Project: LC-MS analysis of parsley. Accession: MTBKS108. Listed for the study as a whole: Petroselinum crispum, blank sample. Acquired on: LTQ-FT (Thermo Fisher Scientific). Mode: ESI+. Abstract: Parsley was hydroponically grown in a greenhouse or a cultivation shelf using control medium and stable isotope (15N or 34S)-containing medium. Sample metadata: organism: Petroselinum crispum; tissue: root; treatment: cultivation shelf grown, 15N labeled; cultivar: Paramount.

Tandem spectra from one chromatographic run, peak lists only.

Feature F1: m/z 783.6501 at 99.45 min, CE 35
243.205: 8, 329.356: 6, 341.408: 7, 355.386: 14, 369.453: 7, 427.510: 6, 453.486: 100, 454.466: 21, 455.517: 23, 531.438: 34, 532.501: 9, 619.659: 7, 631.635: 9, 633.679: 13, 643.609: 25, 644.587: 28, 645.634: 28, 646.733: 7, 657.708: 17, 658.698: 7, 671.673: 26, 672.684: 12, 684.657: 9, 685.654: 26, 686.614: 9, 699.712: 7, 765.706: 18, 766.765: 7

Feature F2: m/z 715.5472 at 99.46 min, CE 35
477.385: 8, 491.427: 8, 519.452: 8, 533.337: 6, 545.471: 7, 547.562: 9, 557.392: 8, 559.590: 8, 561.633: 8, 571.576: 7, 574.941: 7, 575.649: 19, 576.464: 21, 577.612: 18, 589.585: 8, 599.533: 7, 603.501: 12, 617.576: 12, 631.702: 7, 641.666: 6, 659.659: 18, 669.718: 8, 671.620: 8, 679.660: 8, 685.675: 17, 687.224: 9, 687.845: 19, 697.579: 100

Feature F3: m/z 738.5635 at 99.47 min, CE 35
500.482: 40, 514.379: 34, 540.608: 18, 554.686: 18, 556.564: 18, 568.486: 23, 570.635: 22, 582.640: 20, 584.651: 37, 598.693: 73, 599.551: 65, 600.565: 90, 610.642: 20, 612.558: 38, 624.481: 25, 625.561: 20, 626.553: 35, 638.672: 42, 639.661: 38, 640.704: 36, 653.618: 19, 682.670: 62, 696.828: 27, 697.770: 51, 708.637: 66, 710.696: 100, 720.645: 51, 721.710: 24

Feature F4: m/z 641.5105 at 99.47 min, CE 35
282.262: 59, 305.293: 19, 389.343: 43, 390.310: 38, 391.430: 28, 403.372: 34, 405.333: 26, 407.122: 30, 417.416: 40, 429.467: 27, 431.430: 27, 443.414: 25, 445.439: 25, 457.378: 19, 477.558: 23, 487.439: 17, 489.463: 19, 501.430: 52, 502.470: 42, 503.544: 79, 515.531: 54, 529.585: 57, 542.487: 52, 543.529: 100, 556.529: 20, 557.525: 42, 594.716: 55, 622.635: 35

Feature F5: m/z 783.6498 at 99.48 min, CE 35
243.185: 6, 257.246: 5, 315.340: 6, 341.374: 10, 355.376: 14, 369.440: 7, 453.479: 100, 454.491: 18, 455.480: 22, 531.413: 33, 532.509: 8, 545.515: 6, 631.645: 7, 633.642: 12, 643.591: 25, 644.644: 27, 645.620: 26, 646.644: 7, 657.644: 17, 658.659: 7, 671.715: 26, 672.725: 8, 684.652: 10, 685.676: 27, 686.726: 8, 699.642: 7, 765.718: 16, 766.783: 8

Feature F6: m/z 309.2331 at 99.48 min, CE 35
93.996: 4, 116.957: 7, 118.045: 59, 130.049: 6, 144.006: 10, 158.011: 9, 171.091: 4, 182.163: 5, 192.124: 100, 194.065: 8, 195.081: 4, 196.053: 6, 197.053: 6, 208.198: 5, 209.070: 14, 210.064: 21, 211.097: 12, 222.109: 6, 223.136: 17, 224.096: 13, 225.210: 5, 228.280: 5, 266.284: 6, 268.227: 22, 280.221: 5, 292.267: 22, 294.334: 8, 307.369: 18

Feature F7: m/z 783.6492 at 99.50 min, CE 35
243.203: 7, 257.165: 7, 341.381: 7, 355.329: 17, 369.386: 8, 453.465: 100, 454.474: 19, 455.511: 22, 513.472: 6, 531.461: 33, 532.489: 8, 545.469: 7, 631.689: 8, 633.651: 12, 643.615: 25, 644.626: 32, 645.640: 27, 646.673: 9, 657.630: 16, 658.603: 8, 671.663: 25, 672.665: 11, 684.738: 11, 685.673: 24, 686.685: 8, 699.654: 7, 765.688: 19, 766.784: 8

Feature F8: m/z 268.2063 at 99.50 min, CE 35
107.069: 3, 130.092: 7, 131.069: 3, 144.149: 3, 156.134: 4, 157.112: 3, 158.190: 2, 167.148: 3, 168.147: 7, 169.155: 5, 170.164: 7, 182.120: 100, 183.146: 28, 184.151: 16, 196.088: 52, 197.133: 39, 198.147: 14, 210.119: 12, 211.128: 8, 212.205: 3, 214.162: 7, 224.175: 3, 225.163: 2, 238.192: 6, 240.231: 6, 252.201: 4, 253.209: 2, 266.264: 6

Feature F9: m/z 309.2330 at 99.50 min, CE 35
93.923: 5, 117.009: 8, 117.950: 70, 130.064: 8, 144.034: 12, 158.034: 8, 182.138: 7, 183.063: 4, 192.129: 100, 194.055: 8, 195.100: 5, 196.049: 6, 197.065: 7, 208.091: 6, 209.082: 17, 210.064: 22, 211.180: 12, 222.183: 7, 223.145: 20, 224.116: 13, 225.235: 7, 228.261: 6, 266.176: 8, 268.175: 29, 280.271: 5, 292.255: 25, 294.297: 11, 307.274: 21

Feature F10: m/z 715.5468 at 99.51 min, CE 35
477.486: 5, 491.473: 5, 517.547: 4, 533.548: 5, 545.472: 7, 547.595: 8, 557.436: 9, 558.552: 6, 559.523: 8, 561.586: 5, 575.499: 14, 576.518: 21, 577.536: 16, 585.595: 5, 589.511: 9, 603.592: 9, 617.559: 11, 658.724: 7, 659.629: 17, 669.670: 8, 671.701: 5, 679.604: 8, 685.682: 10, 686.756: 7, 687.706: 20, 688.707: 7, 697.627: 100, 698.601: 23

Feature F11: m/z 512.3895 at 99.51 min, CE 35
344.378: 18, 356.339: 20, 358.325: 17, 370.336: 16, 372.351: 32, 373.311: 43, 374.344: 76, 375.444: 28, 384.408: 16, 386.385: 24, 400.371: 36, 401.385: 16, 413.355: 19, 414.385: 31, 427.423: 17, 428.384: 21, 453.439: 21, 454.512: 18, 469.512: 15, 470.558: 26, 471.497: 44, 472.438: 20, 482.497: 48, 483.497: 34, 484.521: 75, 485.478: 40, 494.483: 100, 495.500: 76

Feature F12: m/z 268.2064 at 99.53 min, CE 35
107.035: 3, 130.071: 8, 131.031: 3, 144.110: 4, 156.137: 4, 157.142: 3, 158.087: 2, 167.165: 3, 168.146: 7, 169.157: 5, 170.122: 7, 182.082: 100, 183.121: 34, 184.118: 17, 185.216: 3, 196.097: 50, 197.119: 43, 198.133: 16, 210.075: 13, 211.124: 10, 212.172: 4, 214.182: 7, 224.118: 4, 225.176: 2, 238.148: 7, 240.199: 6, 252.226: 4, 266.246: 6

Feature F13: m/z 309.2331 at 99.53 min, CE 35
93.977: 5, 116.985: 8, 118.009: 72, 130.026: 6, 144.051: 13, 158.059: 9, 182.080: 7, 183.012: 5, 192.153: 100, 194.084: 8, 195.054: 6, 196.085: 7, 197.080: 7, 208.147: 7, 209.078: 17, 210.079: 24, 211.110: 15, 222.132: 6, 223.071: 19, 224.117: 15, 225.132: 6, 228.195: 6, 266.216: 8, 268.250: 28, 280.249: 5, 292.248: 25, 294.197: 11, 307.252: 23

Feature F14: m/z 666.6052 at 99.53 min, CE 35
331.326: 16, 389.350: 18, 415.260: 24, 417.349: 19, 429.412: 33, 443.377: 34, 455.491: 17, 457.415: 21, 471.298: 18, 503.580: 20, 513.655: 13, 526.769: 14, 527.505: 46, 528.498: 38, 529.582: 58, 541.485: 67, 554.781: 25, 555.741: 45, 567.617: 15, 568.512: 25, 569.538: 66, 583.557: 28, 597.502: 13, 625.574: 100, 642.748: 30, 643.405: 22, 648.962: 17, 649.640: 45

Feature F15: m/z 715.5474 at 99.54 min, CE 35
477.388: 8, 519.521: 5, 531.581: 6, 533.559: 4, 545.558: 5, 547.556: 6, 557.532: 6, 558.508: 5, 559.622: 9, 571.676: 5, 573.562: 6, 574.979: 5, 575.675: 17, 576.593: 18, 577.565: 14, 585.553: 5, 589.580: 10, 603.589: 9, 616.702: 5, 617.552: 11, 659.675: 18, 669.645: 7, 671.715: 5, 679.618: 6, 685.669: 11, 687.682: 21, 697.597: 100, 698.742: 15

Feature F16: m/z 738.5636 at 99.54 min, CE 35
500.439: 20, 514.492: 17, 570.568: 15, 584.532: 25, 598.535: 51, 599.554: 88, 600.563: 61, 601.508: 18, 612.602: 28, 624.569: 17, 625.598: 20, 626.551: 23, 638.716: 14, 639.678: 31, 640.632: 32, 653.512: 16, 654.636: 15, 682.636: 51, 683.673: 16, 696.770: 20, 697.632: 100, 698.719: 14, 708.646: 41, 709.744: 20, 710.682: 65, 711.718: 32, 720.603: 49, 721.617: 31

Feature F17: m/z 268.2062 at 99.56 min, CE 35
106.109: 2, 106.971: 3, 130.055: 7, 131.013: 2, 144.009: 3, 155.049: 2, 156.026: 3, 157.040: 3, 158.137: 2, 167.067: 2, 167.988: 6, 169.092: 4, 170.125: 7, 182.003: 100, 183.087: 20, 184.065: 15, 196.093: 49, 197.105: 36, 198.170: 10, 210.028: 13, 211.102: 7, 212.102: 3, 214.190: 6, 224.080: 4, 238.145: 6, 240.162: 6, 252.160: 4, 266.300: 4

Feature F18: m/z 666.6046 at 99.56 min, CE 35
389.299: 19, 391.271: 16, 406.827: 20, 415.397: 26, 417.114: 20, 429.458: 22, 443.496: 15, 455.482: 17, 483.501: 12, 503.400: 15, 517.550: 11, 527.413: 35, 528.476: 41, 529.568: 35, 541.642: 36, 554.522: 21, 555.540: 34, 567.597: 11, 568.826: 32, 569.534: 66, 583.596: 22, 625.534: 100, 635.283: 11, 639.495: 22, 642.515: 15, 643.165: 36, 649.237: 48, 650.057: 14

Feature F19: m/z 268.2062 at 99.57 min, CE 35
107.034: 3, 130.053: 7, 131.038: 3, 144.063: 4, 156.073: 4, 157.080: 3, 158.064: 2, 167.200: 3, 168.081: 7, 169.088: 5, 170.131: 7, 182.092: 100, 183.075: 33, 184.081: 16, 185.099: 3, 196.062: 53, 197.074: 42, 198.134: 16, 210.116: 13, 211.122: 9, 212.133: 4, 214.189: 7, 224.135: 4, 238.184: 6, 240.175: 6, 252.192: 4, 253.288: 3, 266.228: 7

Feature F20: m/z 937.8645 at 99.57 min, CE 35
303.136: 2, 413.388: 1, 415.350: 2, 417.170: 100, 418.214: 26, 429.446: 1, 431.160: 50, 432.137: 12, 433.153: 4, 434.202: 3, 435.106: 20, 435.840: 1, 436.447: 2, 449.167: 11, 449.926: 1, 458.307: 2, 669.415: 8, 670.306: 1, 685.625: 16, 686.892: 4, 703.484: 1, 711.294: 1, 752.023: 1, 853.664: 1

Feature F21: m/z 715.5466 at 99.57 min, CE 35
477.466: 6, 505.470: 5, 533.553: 5, 545.565: 6, 547.529: 6, 557.466: 7, 559.533: 7, 561.620: 6, 571.574: 4, 575.417: 16, 576.518: 17, 577.543: 13, 585.471: 6, 587.496: 4, 589.518: 10, 599.574: 4, 603.583: 7, 617.557: 11, 631.650: 5, 659.602: 17, 669.681: 7, 671.647: 6, 679.758: 6, 685.701: 10, 687.674: 19, 688.785: 5, 697.630: 100, 698.629: 18

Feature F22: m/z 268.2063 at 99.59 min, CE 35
106.907: 2, 130.072: 6, 130.997: 2, 142.984: 2, 144.029: 3, 155.131: 2, 156.031: 4, 157.107: 2, 158.055: 2, 167.078: 2, 168.074: 7, 169.049: 4, 170.155: 7, 182.090: 100, 183.068: 21, 184.063: 14, 196.051: 51, 197.065: 37, 198.087: 12, 210.029: 12, 211.090: 7, 212.171: 3, 214.208: 6, 224.182: 3, 238.179: 6, 240.258: 5, 252.227: 4, 266.204: 4

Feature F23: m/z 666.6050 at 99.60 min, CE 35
363.377: 11, 391.320: 15, 405.362: 13, 414.702: 12, 415.429: 13, 417.229: 16, 429.519: 19, 443.324: 27, 457.450: 13, 469.521: 14, 483.427: 17, 515.543: 20, 527.701: 50, 528.854: 16, 529.577: 40, 539.562: 10, 540.904: 24, 541.726: 13, 555.550: 42, 568.657: 40, 569.612: 41, 583.701: 12, 621.512: 12, 625.476: 100, 642.783: 38, 643.411: 27, 648.877: 23, 649.633: 40

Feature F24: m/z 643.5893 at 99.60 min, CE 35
284.849: 18, 292.183: 23, 392.407: 27, 404.397: 37, 405.298: 33, 430.457: 22, 431.449: 30, 433.265: 25, 444.412: 26, 445.261: 20, 489.437: 36, 501.703: 18, 502.845: 22, 503.529: 81, 504.517: 100, 505.490: 52, 516.621: 34, 517.481: 48, 529.743: 24, 530.583: 39, 531.497: 31, 543.605: 43, 544.531: 91, 545.628: 83, 557.496: 30, 558.674: 46, 614.689: 24, 625.315: 46

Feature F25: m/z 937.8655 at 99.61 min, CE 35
415.341: 4, 417.116: 100, 418.252: 18, 431.064: 51, 432.166: 11, 433.077: 6, 435.227: 20, 435.993: 2, 447.341: 4, 448.492: 2, 449.206: 12, 458.390: 1, 472.268: 1, 669.176: 7, 670.313: 2, 683.028: 1, 684.215: 1, 685.621: 18, 686.607: 6, 920.932: 1

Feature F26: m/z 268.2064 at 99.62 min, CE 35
106.939: 2, 130.041: 6, 131.020: 2, 144.052: 3, 156.095: 3, 157.054: 3, 158.023: 3, 167.072: 2, 167.998: 6, 169.031: 4, 170.073: 8, 182.011: 100, 183.068: 20, 184.114: 15, 196.072: 47, 197.099: 34, 198.131: 12, 210.076: 11, 211.154: 7, 212.189: 2, 214.111: 7, 224.150: 3, 225.158: 2, 238.127: 6, 240.161: 6, 252.232: 4, 253.152: 2, 266.208: 5

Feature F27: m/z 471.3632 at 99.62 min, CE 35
180.986: 17, 205.173: 25, 207.104: 19, 217.158: 17, 219.143: 30, 221.173: 19, 231.156: 17, 233.174: 36, 235.208: 17, 247.096: 36, 257.236: 25, 261.101: 31, 275.303: 17, 289.270: 17, 303.327: 24, 317.161: 31, 319.142: 25, 331.398: 50, 332.353: 26, 333.370: 92, 345.274: 53, 355.303: 27, 359.312: 57, 372.373: 22, 373.335: 87, 387.442: 32, 443.396: 56, 453.514: 100

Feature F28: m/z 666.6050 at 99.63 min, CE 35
315.249: 9, 330.270: 15, 335.223: 9, 336.327: 9, 342.966: 8, 358.857: 9, 376.294: 12, 438.260: 8, 469.360: 9, 516.669: 8, 520.315: 9, 527.403: 52, 528.650: 8, 554.293: 10, 567.717: 10, 568.634: 8, 585.153: 19, 607.579: 13, 610.766: 27, 621.583: 8, 622.891: 16, 630.573: 10, 634.430: 22, 645.610: 8, 648.520: 100, 649.670: 19, 650.419: 12, 657.579: 11

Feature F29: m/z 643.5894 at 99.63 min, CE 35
292.140: 18, 376.123: 17, 392.451: 17, 393.485: 17, 404.465: 19, 405.432: 19, 407.455: 16, 417.384: 28, 418.458: 31, 431.282: 19, 445.492: 17, 446.384: 18, 472.945: 16, 502.401: 19, 503.455: 45, 504.542: 86, 516.569: 25, 529.271: 18, 530.648: 28, 531.518: 39, 543.610: 39, 544.469: 45, 545.474: 28, 557.608: 25, 558.694: 30, 573.657: 20, 615.615: 27, 625.567: 100

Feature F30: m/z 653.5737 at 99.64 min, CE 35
187.049: 7, 201.050: 23, 205.024: 6, 215.062: 21, 219.116: 10, 229.093: 5, 233.055: 7, 243.197: 6, 257.146: 5, 271.135: 7, 272.114: 6, 313.314: 8, 323.323: 5, 327.248: 7, 333.307: 12, 341.324: 8, 351.161: 6, 355.236: 15, 369.374: 15, 371.317: 9, 373.318: 7, 383.398: 100, 389.327: 18, 401.334: 27, 406.974: 9, 521.147: 8, 634.866: 19, 635.706: 25

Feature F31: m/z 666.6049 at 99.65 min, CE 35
253.834: 10, 276.091: 7, 322.314: 14, 329.056: 13, 371.414: 10, 383.299: 8, 429.229: 7, 444.513: 17, 452.062: 29, 456.451: 9, 485.479: 7, 498.319: 12, 513.206: 9, 518.340: 15, 527.482: 7, 540.619: 12, 569.730: 13, 581.668: 22, 617.610: 7, 620.608: 13, 621.594: 7, 622.541: 10, 628.624: 10, 630.767: 20, 637.662: 10, 647.881: 19, 648.725: 100, 649.513: 16

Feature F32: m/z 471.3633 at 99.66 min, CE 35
193.191: 13, 195.167: 14, 205.114: 19, 207.092: 14, 219.208: 19, 221.186: 15, 233.089: 22, 243.128: 15, 247.174: 25, 257.168: 25, 261.254: 14, 303.350: 15, 315.246: 13, 317.345: 19, 319.337: 15, 321.272: 12, 331.238: 43, 332.347: 23, 333.384: 46, 343.267: 13, 345.229: 41, 355.343: 19, 359.305: 32, 373.363: 55, 387.328: 24, 441.440: 13, 443.387: 52, 453.406: 100

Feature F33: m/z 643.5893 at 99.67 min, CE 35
294.357: 17, 313.303: 17, 320.217: 16, 391.362: 27, 392.318: 31, 393.379: 19, 405.327: 21, 411.356: 21, 419.429: 20, 430.721: 29, 463.309: 27, 487.817: 21, 502.451: 31, 503.572: 37, 504.477: 27, 505.449: 19, 516.486: 22, 518.726: 20, 530.552: 20, 531.469: 53, 543.613: 28, 545.620: 52, 557.660: 22, 565.215: 29, 598.936: 16, 615.677: 24, 624.608: 32, 625.560: 100

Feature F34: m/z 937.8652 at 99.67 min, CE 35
387.457: 1, 417.228: 100, 431.033: 50, 433.176: 9, 435.222: 13, 449.131: 14, 458.412: 1, 472.394: 1, 626.640: 1, 669.406: 7, 683.689: 1, 685.690: 17, 687.334: 2, 693.367: 1, 803.571: 1, 879.108: 1

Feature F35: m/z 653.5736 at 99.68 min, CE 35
187.020: 9, 190.919: 7, 201.071: 23, 205.063: 5, 215.075: 16, 219.045: 9, 229.103: 8, 233.115: 8, 243.101: 6, 257.128: 6, 265.302: 6, 271.126: 12, 313.303: 6, 323.345: 6, 327.293: 5, 333.250: 11, 341.290: 7, 355.349: 21, 369.325: 10, 371.399: 12, 373.156: 8, 383.370: 100, 389.306: 13, 401.353: 32, 406.936: 12, 521.146: 5, 634.763: 19, 635.687: 42

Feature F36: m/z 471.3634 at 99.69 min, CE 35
193.013: 13, 195.159: 13, 205.111: 16, 217.198: 13, 219.179: 24, 231.145: 14, 233.141: 24, 243.173: 16, 247.185: 22, 257.145: 20, 261.219: 17, 289.298: 13, 303.325: 16, 317.338: 19, 319.323: 17, 331.276: 42, 332.359: 21, 333.318: 54, 343.389: 14, 345.315: 34, 355.324: 20, 359.197: 36, 372.431: 14, 373.337: 60, 387.414: 19, 441.520: 13, 443.468: 50, 453.468: 100

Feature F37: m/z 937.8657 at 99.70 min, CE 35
387.378: 2, 415.195: 4, 417.278: 100, 429.438: 2, 431.141: 54, 432.852: 5, 433.461: 3, 435.161: 22, 449.260: 7, 451.238: 1, 457.848: 1, 458.463: 2, 472.104: 2, 546.830: 1, 625.682: 1, 626.807: 3, 669.354: 6, 685.573: 22, 701.419: 1, 894.575: 1, 919.466: 2, 920.085: 1, 921.225: 1

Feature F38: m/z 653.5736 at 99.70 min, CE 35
201.111: 21, 205.055: 6, 215.129: 20, 219.067: 10, 229.078: 6, 233.087: 9, 247.052: 5, 271.095: 14, 272.115: 7, 273.145: 7, 313.175: 4, 323.352: 7, 327.221: 5, 333.276: 10, 341.317: 9, 351.261: 4, 355.319: 19, 369.288: 18, 371.384: 11, 373.345: 5, 383.309: 100, 389.336: 23, 401.344: 30, 407.081: 6, 521.078: 14, 617.258: 5, 634.787: 29, 635.692: 41

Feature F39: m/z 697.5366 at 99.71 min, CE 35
419.344: 17, 431.453: 13, 445.367: 21, 459.493: 25, 473.475: 18, 487.130: 14, 499.483: 16, 515.618: 15, 527.511: 12, 529.522: 23, 533.557: 15, 541.639: 12, 543.656: 19, 545.586: 18, 555.502: 12, 557.435: 46, 558.453: 40, 559.534: 38, 569.584: 14, 571.612: 34, 584.642: 17, 585.532: 24, 598.513: 23, 599.632: 64, 641.619: 65, 667.706: 16, 669.674: 84, 679.673: 100

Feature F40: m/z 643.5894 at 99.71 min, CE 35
255.000: 8, 285.227: 13, 294.305: 13, 306.851: 12, 309.828: 9, 347.160: 8, 357.179: 8, 405.232: 8, 456.817: 8, 461.397: 8, 466.488: 8, 471.433: 10, 472.188: 8, 490.522: 8, 504.429: 7, 514.372: 17, 523.327: 10, 566.503: 13, 569.274: 9, 580.474: 10, 594.556: 10, 595.324: 13, 602.428: 10, 608.034: 22, 609.204: 21, 623.307: 15, 626.391: 100, 627.364: 43

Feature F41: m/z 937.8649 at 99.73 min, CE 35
346.855: 1, 385.387: 1, 386.995: 1, 415.241: 7, 417.230: 100, 429.465: 2, 431.184: 43, 433.348: 4, 435.185: 12, 447.308: 1, 449.192: 5, 451.097: 2, 624.516: 1, 626.732: 5, 627.863: 2, 665.668: 2, 669.264: 2, 683.707: 2, 685.708: 7, 693.572: 2, 800.732: 1, 909.562: 1, 919.723: 4

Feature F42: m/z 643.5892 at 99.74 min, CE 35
295.094: 12, 296.213: 13, 319.364: 9, 335.412: 8, 357.089: 16, 372.017: 8, 406.354: 11, 410.067: 7, 415.359: 8, 432.197: 18, 449.471: 10, 459.289: 8, 467.550: 8, 476.442: 15, 489.552: 8, 504.694: 14, 523.223: 40, 555.284: 14, 559.451: 10, 584.420: 13, 590.949: 8, 596.469: 10, 608.815: 10, 609.598: 18, 612.875: 16, 616.832: 15, 626.529: 100, 627.466: 41

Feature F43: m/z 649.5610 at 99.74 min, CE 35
189.201: 1, 199.120: 2, 239.149: 1, 263.315: 7, 271.122: 2, 311.337: 5, 319.375: 4, 323.322: 7, 351.321: 12, 369.393: 42, 397.242: 2, 529.685: 1, 565.365: 1, 575.668: 100, 577.894: 1, 589.631: 1, 592.717: 8, 593.362: 33, 611.905: 1, 613.301: 2, 631.530: 20

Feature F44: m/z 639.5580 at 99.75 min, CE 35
191.106: 3, 215.142: 2, 219.154: 2, 249.316: 4, 303.064: 2, 351.163: 1, 369.298: 6, 371.345: 15, 373.314: 4, 387.283: 10, 389.349: 100, 404.950: 2, 406.121: 5, 406.956: 52, 425.220: 1, 430.348: 1, 443.262: 1, 467.492: 3, 471.365: 1, 533.579: 2, 563.118: 6, 579.681: 3, 581.576: 6, 597.408: 2, 603.768: 3, 610.997: 2, 611.678: 18, 621.501: 89

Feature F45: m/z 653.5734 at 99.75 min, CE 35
191.025: 6, 201.101: 32, 205.031: 10, 215.119: 22, 218.975: 10, 229.086: 14, 233.072: 8, 327.270: 6, 333.295: 11, 341.332: 13, 355.389: 10, 369.344: 15, 370.329: 9, 371.215: 9, 372.350: 6, 383.300: 100, 384.362: 29, 389.284: 21, 390.297: 5, 401.298: 34, 402.270: 9, 406.939: 11, 439.386: 6, 443.407: 6, 501.542: 7, 522.101: 5, 635.549: 30, 636.636: 21

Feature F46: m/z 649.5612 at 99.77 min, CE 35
245.265: 7, 263.259: 4, 271.309: 1, 291.317: 3, 293.231: 2, 301.307: 1, 309.349: 1, 311.175: 7, 319.376: 4, 323.307: 9, 351.335: 11, 367.147: 5, 369.336: 43, 397.230: 3, 425.372: 1, 489.499: 1, 529.491: 1, 537.590: 2, 547.155: 2, 575.562: 100, 576.192: 1, 592.675: 7, 593.322: 32, 613.723: 4, 614.457: 1, 618.043: 1, 620.657: 1, 631.361: 19

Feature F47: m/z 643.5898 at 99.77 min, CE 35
188.827: 8, 248.225: 13, 252.173: 9, 283.337: 8, 299.016: 8, 335.253: 7, 353.270: 8, 355.365: 8, 359.295: 18, 366.320: 15, 377.767: 14, 419.342: 10, 427.097: 8, 434.305: 11, 456.505: 15, 472.235: 9, 504.111: 8, 571.041: 9, 577.493: 8, 597.643: 8, 598.459: 32, 600.365: 17, 602.740: 13, 608.257: 23, 609.430: 34, 626.452: 100, 627.438: 58, 634.592: 18

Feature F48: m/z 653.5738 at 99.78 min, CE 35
186.981: 11, 201.094: 27, 204.947: 7, 215.051: 21, 218.992: 11, 229.165: 14, 233.141: 7, 243.261: 6, 299.221: 7, 313.363: 7, 327.255: 7, 331.197: 7, 333.320: 12, 341.283: 11, 355.348: 15, 369.289: 16, 371.361: 8, 373.018: 10, 383.286: 100, 384.333: 31, 389.381: 23, 390.325: 6, 401.267: 38, 402.401: 10, 407.330: 9, 501.809: 7, 635.576: 29, 636.562: 25

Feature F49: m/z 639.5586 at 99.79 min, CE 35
187.038: 3, 205.129: 4, 247.111: 2, 299.211: 1, 303.134: 1, 341.309: 1, 369.291: 7, 371.335: 16, 372.727: 2, 373.344: 2, 387.216: 10, 389.320: 100, 404.715: 3, 405.440: 1, 406.892: 43, 411.241: 1, 438.334: 1, 467.384: 1, 503.357: 1, 509.713: 1, 563.398: 7, 581.356: 9, 593.592: 2, 611.662: 18, 621.522: 85

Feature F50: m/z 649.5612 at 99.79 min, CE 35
245.278: 9, 263.208: 8, 271.159: 2, 295.233: 3, 311.251: 6, 312.311: 4, 323.285: 9, 341.279: 3, 351.333: 19, 352.212: 3, 367.440: 2, 369.227: 41, 370.354: 13, 495.293: 1, 519.403: 3, 575.545: 100, 576.587: 55, 577.274: 1, 591.409: 1, 592.663: 6, 593.419: 44, 594.476: 11, 613.888: 1, 614.675: 2, 622.606: 1, 631.780: 12, 632.740: 46, 633.687: 1

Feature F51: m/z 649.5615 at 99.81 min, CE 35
245.201: 9, 263.305: 12, 265.252: 1, 271.287: 1, 291.159: 3, 309.330: 2, 311.349: 3, 319.198: 2, 321.118: 2, 323.208: 8, 327.312: 3, 351.282: 13, 367.296: 4, 369.347: 32, 397.132: 2, 447.248: 1, 461.345: 1, 493.563: 1, 539.687: 1, 560.956: 1, 575.622: 100, 592.616: 2, 593.292: 35, 607.684: 2, 613.338: 2, 621.093: 1, 631.573: 14, 632.450: 1
